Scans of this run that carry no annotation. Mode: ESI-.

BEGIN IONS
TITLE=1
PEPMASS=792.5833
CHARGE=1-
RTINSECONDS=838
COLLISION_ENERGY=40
89.0204 2
99.9585 2
115.9194 100
116.9273 2
158.9746 19
176.0235 2
255.2343 2
634.3443 2
654.3107 2
END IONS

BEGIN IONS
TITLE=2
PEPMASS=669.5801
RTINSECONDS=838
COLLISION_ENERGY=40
61.9868 100
END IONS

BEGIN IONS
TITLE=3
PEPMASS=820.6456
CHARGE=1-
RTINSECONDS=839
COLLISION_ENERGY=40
68.9203 4
78.9575 19
100.8679 5
115.9190 4
255.2331 100
311.2970 7
530.9266 4
572.6022 5
586.2209 4
760.4951 4
760.6242 72
END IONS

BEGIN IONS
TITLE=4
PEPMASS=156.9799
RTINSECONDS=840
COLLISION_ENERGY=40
92.9944 1
97.9298 2
99.9243 1
113.0596 2
113.9249 100
114.9328 5
116.9943 2
130.9276 1
END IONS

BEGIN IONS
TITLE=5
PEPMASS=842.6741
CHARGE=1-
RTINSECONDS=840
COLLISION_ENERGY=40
59.0123 22
71.0123 40
72.9915 8
83.0120 3
85.0279 8
87.0070 4
89.0229 32
95.0115 2
101.0230 25
113.0231 16
119.0336 19
143.0335 4
161.0447 3
176.7918 2
179.0545 11
237.2224 5
335.3336 7
353.3436 7
378.3742 19
554.1957 2
634.6157 57
796.6699 100
END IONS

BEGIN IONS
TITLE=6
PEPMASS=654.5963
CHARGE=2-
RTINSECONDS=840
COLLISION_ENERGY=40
94.5875 5
107.3377 5
146.3092 6
314.6850 6
351.3471 11
430.6579 6
503.6443 6
608.5912 100
664.4758 6
665.3944 7
934.2228 6
END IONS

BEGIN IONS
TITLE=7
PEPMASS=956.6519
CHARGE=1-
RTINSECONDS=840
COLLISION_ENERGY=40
99.9241 3
113.9249 1
115.9194 100
116.9272 3
132.9222 1
158.9745 26
END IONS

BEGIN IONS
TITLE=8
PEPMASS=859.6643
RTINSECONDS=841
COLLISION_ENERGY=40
61.9868 40
78.9575 100
96.9682 1
122.9839 1
168.0421 25
799.6718 67
END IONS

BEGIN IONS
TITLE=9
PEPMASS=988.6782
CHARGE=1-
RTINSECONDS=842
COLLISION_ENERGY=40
99.9243 3
113.9249 1
115.9193 100
116.9269 4
158.9744 31
END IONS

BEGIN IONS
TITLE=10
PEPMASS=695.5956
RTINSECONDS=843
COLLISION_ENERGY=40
61.9868 100
83.0490 1
115.9193 8
158.9749 2
END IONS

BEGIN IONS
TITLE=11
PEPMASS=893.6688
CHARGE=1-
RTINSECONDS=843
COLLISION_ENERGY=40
70.9981 9
137.0233 8
152.0096 11
167.0337 23
182.0564 8
204.0409 11
219.0654 21
281.1025 8
321.2451 8
445.2607 8
861.6415 24
893.6664 100
END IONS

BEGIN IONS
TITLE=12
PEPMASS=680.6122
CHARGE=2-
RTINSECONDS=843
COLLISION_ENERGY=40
110.3543 2
115.9186 2
195.5876 2
236.2102 3
265.2368 2
333.7667 2
336.3354 4
337.3421 2
353.3639 4
378.3753 5
379.3789 14
380.3835 10
395.3734 2
586.5883 4
604.5939 3
632.6003 3
633.6089 5
634.6069 100
828.1332 2
END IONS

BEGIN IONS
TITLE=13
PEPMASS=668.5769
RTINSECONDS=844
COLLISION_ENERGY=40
96.6007 100
110.4157 51
139.1935 52
172.3454 50
267.6583 55
269.1419 52
352.5126 64
468.9716 55
END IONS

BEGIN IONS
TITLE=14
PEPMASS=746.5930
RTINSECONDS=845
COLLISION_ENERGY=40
68.9942 100
112.9842 91
179.8787 3
333.2602 3
364.8954 3
END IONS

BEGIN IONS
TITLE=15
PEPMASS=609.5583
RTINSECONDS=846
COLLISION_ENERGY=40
60.1635 19
66.1408 21
68.3685 100
68.3727 36
76.3403 20
108.3020 18
117.4039 21
459.5792 24
476.0443 25
563.5555 46
END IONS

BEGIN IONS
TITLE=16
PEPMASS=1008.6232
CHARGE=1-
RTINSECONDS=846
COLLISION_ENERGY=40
78.9575 71
89.9241 14
90.9221 51
90.9319 96
91.9299 100
93.9455 19
105.9196 7
107.9249 36
108.9326 13
109.9407 23
123.9200 9
135.8322 6
146.9224 9
147.9202 10
149.9355 82
192.9280 35
193.9262 67
618.3603 18
857.5384 9
902.5913 29
991.8636 8
END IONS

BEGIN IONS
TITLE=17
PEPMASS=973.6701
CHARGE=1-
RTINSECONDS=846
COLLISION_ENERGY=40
99.9242 4
115.9193 100
116.9271 3
158.9745 34
END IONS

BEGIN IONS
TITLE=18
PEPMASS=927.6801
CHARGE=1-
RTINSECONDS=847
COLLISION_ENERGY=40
68.9941 9
77.9841 3
78.9575 10
112.9843 100
136.9083 4
177.0572 4
200.0065 3
799.6713 8
804.2562 4
END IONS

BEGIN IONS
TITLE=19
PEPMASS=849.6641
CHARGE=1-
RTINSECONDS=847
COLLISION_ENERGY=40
78.9575 100
168.0421 30
562.0530 3
602.1108 2
789.6790 5
799.6718 63
END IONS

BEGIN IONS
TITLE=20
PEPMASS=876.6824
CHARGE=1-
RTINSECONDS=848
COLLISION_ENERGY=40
61.9868 100
78.9574 10
94.0186 1
126.9422 2
152.9347 1
239.7645 2
260.7386 2
331.2635 3
361.9115 2
569.6339 2
598.6922 2
652.0591 2
664.6196 2
796.0530 2
799.6689 7
876.6707 5
END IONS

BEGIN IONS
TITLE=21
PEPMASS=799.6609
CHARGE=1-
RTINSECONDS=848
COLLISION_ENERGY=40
78.9575 100
168.0422 20
799.6721 50
END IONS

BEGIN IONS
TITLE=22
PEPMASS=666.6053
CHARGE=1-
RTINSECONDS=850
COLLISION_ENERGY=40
65.3565 7
76.1187 7
80.6350 6
96.6018 11
100.2143 7
107.2361 7
271.3687 8
364.3599 24
620.6015 100
END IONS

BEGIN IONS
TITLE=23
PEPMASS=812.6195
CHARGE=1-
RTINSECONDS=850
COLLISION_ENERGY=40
65.0010 5
78.9576 16
115.9194 40
148.0490 7
158.9734 7
228.9061 6
268.8384 6
279.2327 100
310.0078 7
353.3434 47
525.6169 7
812.6284 26
END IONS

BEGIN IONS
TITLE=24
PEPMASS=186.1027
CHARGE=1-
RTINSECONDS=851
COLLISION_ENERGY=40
70.0585 2
115.9192 3
116.9943 5
126.9874 2
127.8885 2
142.8967 4
145.0758 5
158.8924 7
166.9916 5
170.0711 16
186.1028 100
END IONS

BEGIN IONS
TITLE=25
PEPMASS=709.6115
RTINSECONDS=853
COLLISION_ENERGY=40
61.9868 100
END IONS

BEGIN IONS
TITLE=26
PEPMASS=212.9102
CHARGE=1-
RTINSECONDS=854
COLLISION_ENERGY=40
68.9941 4
112.9841 4
116.9946 4
118.9229 100
128.9935 1
144.9893 5
152.9949 3
164.9957 5
172.9858 3
173.0012 3
192.9902 14
193.0069 2
212.9104 22
END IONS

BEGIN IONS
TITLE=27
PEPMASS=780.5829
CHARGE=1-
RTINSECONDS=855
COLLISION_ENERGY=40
99.9243 3
115.9193 100
116.9268 3
132.9221 1
158.9745 23
END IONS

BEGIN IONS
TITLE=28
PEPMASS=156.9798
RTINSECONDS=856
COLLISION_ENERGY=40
97.9299 2
113.0596 1
113.9249 100
114.9327 4
116.9946 1
END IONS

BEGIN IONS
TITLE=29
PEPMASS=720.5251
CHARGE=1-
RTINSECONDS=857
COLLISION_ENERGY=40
96.9483 2
98.9475 12
99.9245 10
115.9194 100
116.9272 6
293.9709 2
435.4569 2
464.2845 8
672.5023 4
720.5296 8
END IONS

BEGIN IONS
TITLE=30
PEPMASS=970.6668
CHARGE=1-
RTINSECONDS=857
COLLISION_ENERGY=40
99.9242 3
113.9249 1
115.9194 100
116.9271 3
132.9223 1
158.9745 27
END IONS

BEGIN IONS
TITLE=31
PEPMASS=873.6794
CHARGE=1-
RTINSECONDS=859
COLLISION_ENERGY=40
61.9868 100
78.9575 32
152.9945 3
168.0421 5
203.2586 1
281.2498 1
282.2538 1
367.3593 4
368.3636 3
504.3531 1
786.6149 4
813.6875 20
END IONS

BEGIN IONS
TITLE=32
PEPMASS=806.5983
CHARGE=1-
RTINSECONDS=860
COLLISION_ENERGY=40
99.9243 3
115.9194 100
116.9271 3
132.9225 1
158.9745 22
640.9358 1
END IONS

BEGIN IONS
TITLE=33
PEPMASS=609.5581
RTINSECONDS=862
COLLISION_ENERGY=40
109.1309 71
133.0408 100
381.8517 75
481.4906 81
END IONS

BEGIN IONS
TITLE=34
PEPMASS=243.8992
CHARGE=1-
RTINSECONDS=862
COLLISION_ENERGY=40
61.9868 100
80.1153 1
99.9245 3
100.9491 1
115.9194 60
116.9270 3
119.9229 2
132.9228 2
151.9127 2
158.9744 9
197.9059 22
215.8463 4
217.9014 4
243.9003 22
END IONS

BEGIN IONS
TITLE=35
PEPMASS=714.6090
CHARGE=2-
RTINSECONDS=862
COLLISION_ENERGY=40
102.1339 8
188.9124 8
265.2534 9
310.3115 19
338.3435 100
497.0012 10
537.2026 9
668.6037 28
1243.5363 10
END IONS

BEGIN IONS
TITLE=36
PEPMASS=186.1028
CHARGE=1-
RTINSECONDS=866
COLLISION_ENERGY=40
61.9867 6
71.0422 2
77.9704 2
92.9943 4
99.9243 7
100.9446 6
106.8662 2
115.9193 54
116.9273 2
116.9942 5
127.8881 2
142.8964 3
145.0757 5
158.8925 8
166.9908 4
170.0715 18
186.1028 100
END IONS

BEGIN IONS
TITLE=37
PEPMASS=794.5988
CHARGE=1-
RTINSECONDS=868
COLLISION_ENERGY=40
99.9244 4
115.9194 100
116.9271 4
158.9745 25
222.1350 2
626.1566 2
END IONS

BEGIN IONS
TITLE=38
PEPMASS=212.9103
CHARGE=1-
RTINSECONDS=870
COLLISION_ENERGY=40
68.9941 4
99.9249 1
112.9843 5
116.9944 2
118.9229 100
128.9945 2
144.9894 2
152.9950 2
164.9950 2
172.9853 1
173.0013 3
192.9895 6
193.0067 1
212.9105 24
END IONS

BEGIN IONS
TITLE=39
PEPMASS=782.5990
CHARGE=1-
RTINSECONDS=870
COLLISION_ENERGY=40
90.0188 5
115.9194 100
158.9740 31
178.9223 6
387.7856 6
524.6957 7
END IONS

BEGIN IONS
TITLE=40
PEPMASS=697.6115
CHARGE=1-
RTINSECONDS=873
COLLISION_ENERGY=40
61.9868 100
END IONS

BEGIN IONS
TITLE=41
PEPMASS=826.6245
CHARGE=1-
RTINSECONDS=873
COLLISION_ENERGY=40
99.9241 2
113.9248 3
115.9193 100
116.9269 3
158.9744 22
269.2886 2
279.2331 6
289.0094 2
367.3589 2
408.8499 2
602.0834 2
783.7590 2
END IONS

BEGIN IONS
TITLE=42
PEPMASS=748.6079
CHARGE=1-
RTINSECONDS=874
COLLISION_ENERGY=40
68.9942 100
89.0333 4
96.9448 4
112.9842 85
130.0071 4
134.1073 4
323.0349 4
385.0410 4
438.9746 4
654.0740 5
END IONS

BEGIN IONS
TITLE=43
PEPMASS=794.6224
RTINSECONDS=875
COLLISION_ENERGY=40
99.9243 3
115.9193 100
116.9272 4
136.0150 1
137.0229 1
158.9744 26
167.0341 2
173.0598 2
191.0345 3
191.0708 4
201.0558 2
204.0425 7
205.0505 2
219.0658 24
269.1168 1
287.1287 2
779.5989 18
794.6245 28
END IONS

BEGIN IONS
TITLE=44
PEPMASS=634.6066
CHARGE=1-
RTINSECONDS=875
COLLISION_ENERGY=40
57.0329 3
69.0328 2
237.2227 13
260.9051 1
263.2386 7
266.2497 3
335.3325 16
349.3478 2
351.3636 3
352.3592 8
353.3430 7
378.3754 53
379.3220 1
392.3922 3
394.3707 5
408.3818 1
586.5952 4
587.5856 1
602.5921 4
604.6044 7
627.8396 1
634.6161 100
END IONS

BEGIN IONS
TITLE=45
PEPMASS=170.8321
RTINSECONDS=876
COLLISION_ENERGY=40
53.0344 1
61.9867 5
62.9528 1
68.9941 1
76.9561 2
82.9920 2
92.9943 8
104.9943 9
120.9890 3
126.8794 2
127.0748 2
130.9935 2
142.9911 8
150.9998 2
170.8323 100
END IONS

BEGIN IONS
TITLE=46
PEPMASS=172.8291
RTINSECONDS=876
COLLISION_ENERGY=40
51.9207 2
57.0331 3
59.0121 4
61.9868 4
83.0488 4
87.0071 6
104.9942 9
110.1356 2
111.0440 2
111.0796 12
126.0263 2
127.1115 3
128.8798 3
129.0546 4
129.0905 2
132.9893 7
152.9955 8
154.9455 4
155.0331 4
172.8297 100
END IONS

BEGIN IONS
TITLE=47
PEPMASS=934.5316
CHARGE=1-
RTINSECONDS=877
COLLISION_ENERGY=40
109.8962 68
127.9066 33
217.9750 23
235.2673 25
259.9306 35
335.0970 24
445.9911 24
688.5294 27
763.1139 28
890.5472 100
909.0509 35
END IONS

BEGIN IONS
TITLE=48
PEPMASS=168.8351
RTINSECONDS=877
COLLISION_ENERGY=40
58.9165 2
68.9941 3
70.9922 2
92.9941 6
103.1139 3
115.9192 3
120.9890 5
125.0957 6
128.9945 7
148.9849 4
149.0006 5
168.8352 100
END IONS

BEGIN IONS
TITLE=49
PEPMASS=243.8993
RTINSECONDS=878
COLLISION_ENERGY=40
61.9868 100
99.9241 2
115.9194 61
116.9273 2
119.9222 2
132.9222 1
151.9125 3
158.9745 11
197.9057 19
215.8459 4
217.9008 4
243.8998 22
END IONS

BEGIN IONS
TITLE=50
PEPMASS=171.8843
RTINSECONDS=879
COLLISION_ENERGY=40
61.9868 68
99.9248 2
125.8911 100
151.8840 2
171.8844 6
END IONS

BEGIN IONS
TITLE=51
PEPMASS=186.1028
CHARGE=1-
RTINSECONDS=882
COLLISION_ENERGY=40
61.9867 4
92.9946 5
99.9243 9
100.9447 16
101.9229 2
115.9193 52
116.9942 6
127.8883 4
142.8971 6
145.0753 4
158.8920 4
166.9920 4
170.0716 16
186.1028 100
END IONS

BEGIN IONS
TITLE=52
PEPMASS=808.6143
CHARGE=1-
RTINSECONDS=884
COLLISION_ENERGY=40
99.9244 3
115.9193 100
116.0828 2
116.9271 3
132.9218 2
157.1310 2
158.9745 22
END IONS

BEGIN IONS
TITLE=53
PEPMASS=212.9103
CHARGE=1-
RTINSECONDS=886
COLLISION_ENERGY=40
68.9941 4
99.9241 1
112.9841 3
116.9946 2
118.9229 100
144.9893 2
152.9951 1
164.9957 3
173.0012 2
192.9903 8
193.0072 1
212.9104 24
END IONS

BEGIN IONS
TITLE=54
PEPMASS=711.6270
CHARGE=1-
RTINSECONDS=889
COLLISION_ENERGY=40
61.9868 100
END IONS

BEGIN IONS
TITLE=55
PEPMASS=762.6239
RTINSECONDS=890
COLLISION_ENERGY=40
60.8908 3
68.9942 100
112.9842 81
114.0419 3
230.2181 4
275.3145 3
330.1257 3
360.2320 3
532.1232 3
END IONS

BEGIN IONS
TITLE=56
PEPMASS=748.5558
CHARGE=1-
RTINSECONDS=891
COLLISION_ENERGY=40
60.0531 1
82.0658 1
96.0106 1
98.9476 20
99.9245 6
115.9193 100
116.9271 5
129.9846 1
275.2848 1
423.3302 1
424.3296 2
492.3163 11
654.6062 2
700.5355 5
712.5334 2
730.5434 2
748.5579 10
END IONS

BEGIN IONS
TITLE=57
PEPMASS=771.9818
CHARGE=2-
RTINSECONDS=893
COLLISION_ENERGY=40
129.1226 2
152.9947 32
209.8645 2
279.2325 100
280.2362 20
283.2434 12
284.2440 2
289.9927 2
313.2356 2
323.0473 2
327.2331 32
328.2380 7
348.2265 2
415.2256 26
416.2317 5
463.2275 9
464.2264 3
635.0814 2
836.7846 2
1088.2416 2
1215.7250 3
1216.7257 4
END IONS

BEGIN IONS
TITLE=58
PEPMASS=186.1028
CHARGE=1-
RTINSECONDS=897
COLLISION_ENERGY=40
62.9915 3
70.0579 3
92.9942 5
115.9192 14
116.9944 7
125.0001 3
125.0961 4
142.8966 4
145.0760 5
158.8919 5
170.0711 19
186.1028 100
END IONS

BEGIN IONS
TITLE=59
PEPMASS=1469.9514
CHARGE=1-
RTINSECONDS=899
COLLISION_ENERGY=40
152.9947 46
253.2176 15
277.2173 3
279.2328 74
301.2176 3
389.2141 4
415.2266 25
433.2366 8
437.2095 2
463.2231 2
669.4522 11
693.4614 3
695.4673 25
717.4532 21
719.4719 3
743.4697 10
751.4957 2
773.4846 2
831.4653 3
853.4393 4
879.4567 2
1469.9496 100
END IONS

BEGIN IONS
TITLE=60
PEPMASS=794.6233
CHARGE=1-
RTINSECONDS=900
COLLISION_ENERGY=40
72.9346 6
102.8563 6
118.9240 5
173.0594 9
191.0707 10
201.0558 8
203.0345 6
204.0428 17
218.0589 17
219.0654 69
233.0828 16
248.1057 9
779.5998 72
794.6246 100
END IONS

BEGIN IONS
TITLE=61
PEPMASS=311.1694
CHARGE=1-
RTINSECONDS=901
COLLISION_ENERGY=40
62.9528 1
68.9518 4
68.9551 1
72.0194 1
121.9521 1
170.0040 2
183.0114 44
197.0261 2
202.9919 2
216.0103 2
311.1687 100
END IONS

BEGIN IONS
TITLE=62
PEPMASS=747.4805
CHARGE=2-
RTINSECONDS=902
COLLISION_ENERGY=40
152.9947 18
208.5057 1
229.1961 1
279.2327 100
280.2367 6
283.2422 3
283.2690 2
327.2329 9
415.2263 17
416.2281 2
423.3279 6
463.2253 3
592.3673 1
616.3572 1
747.4901 2
905.5157 1
1072.1077 1
1167.7344 2
1168.9656 1
1215.7174 3
END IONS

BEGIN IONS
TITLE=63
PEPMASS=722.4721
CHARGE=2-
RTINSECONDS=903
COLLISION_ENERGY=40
101.8826 3
152.9949 17
157.3903 3
161.1494 3
277.2169 28
279.2325 100
280.2357 8
413.2143 7
415.2273 16
1059.5236 4
1165.7078 5
1168.7568 4
END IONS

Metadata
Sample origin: Mus musculus
MS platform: Thermo Q Exactive Plus Orbitrap
Method: negative ion mode, reversed phase C18
Material: heart
Time: 2 weeks post-surgery
Genotype: Fgf21 floxed control (wild type)
Treatment: transverse aortic constriction
Sample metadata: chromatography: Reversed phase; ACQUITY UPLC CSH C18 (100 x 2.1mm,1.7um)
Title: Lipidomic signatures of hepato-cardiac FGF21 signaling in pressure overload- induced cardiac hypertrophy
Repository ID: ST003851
